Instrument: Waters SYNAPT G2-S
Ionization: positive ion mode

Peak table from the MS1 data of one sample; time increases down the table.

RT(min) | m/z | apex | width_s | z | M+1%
4.99 | 192.9299 | 6.8e2 | 64 | - | -
4.99 | 111.9689 | 6.7e2 | 237 | - | -
4.99 | 149.0245 | 3.4e2 | 25 | - | -
4.99 | 822.2606 | 2.3e2 | 31 | - | -
4.99 | 348.8876 | 2.0e2 | 31 | - | -
5.07 | 208.9439 | 2.9e3 | 237 | - | -
5.07 | 229.1413 | 1.3e3 | 25 | - | -
5.07 | 156.8904 | 1.1e3 | 208 | - | -
5.07 | 771.2878 | 8.2e2 | 53 | - | -
5.07 | 149.9073 | 6.2e2 | 64 | - | -
5.07 | 197.9126 | 5.7e2 | 53 | - | -
5.07 | 291.8587 | 5.0e2 | 20 | - | -
5.07 | 279.8672 | 3.5e2 | 25 | - | -
5.07 | 142.9872 | 3.3e2 | 61 | - | -
5.07 | 245.8796 | 2.6e2 | 28 | - | -
5.07 | 292.8573 | 2.3e2 | 44 | - | -
5.07 | 139.9632 | 2.1e2 | 76 | - | -
5.13 | 218.9282 | 2.3e3 | 246 | - | -
5.13 | 191.9406 | 2.2e3 | 302 | - | -
5.13 | 141.9590 | 1.5e3 | 104 | - | -
5.13 | 124.9646 | 7.0e2 | 28 | - | -
5.13 | 161.0972 | 6.1e2 | 28 | - | -
5.13 | 414.2679 | 5.7e2 | 104 | - | -
5.13 | 218.8672 | 4.5e2 | 36 | - | -
5.13 | 112.9675 | 3.7e2 | 43 | - | -
5.13 | 220.9339 | 3.1e2 | 33 | - | -
5.13 | 104.0086 | 2.3e2 | 21 | - | -
5.13 | 125.9649 | 1.7e2 | 20 | - | -
5.21 | 192.9488 | 1.5e3 | 93 | - | -
5.21 | 114.9718 | 1.2e3 | 79 | - | -
5.21 | 269.9111 | 1.1e3 | 84 | 1 | 31
5.21 | 405.2470 | 7.1e2 | 48 | - | -
5.21 | 217.8599 | 5.0e2 | 53 | - | -
5.21 | 215.1234 | 3.5e2 | 20 | - | -
5.21 | 251.9014 | 2.9e2 | 33 | - | -
5.21 | 258.8880 | 2.5e2 | 51 | - | -
5.21 | 168.9262 | 2.4e2 | 61 | - | -
5.21 | 273.8556 | 2.2e2 | 31 | - | -
5.21 | 165.9228 | 2.1e2 | 44 | - | -
5.21 | 145.9555 | 2.0e2 | 33 | - | -
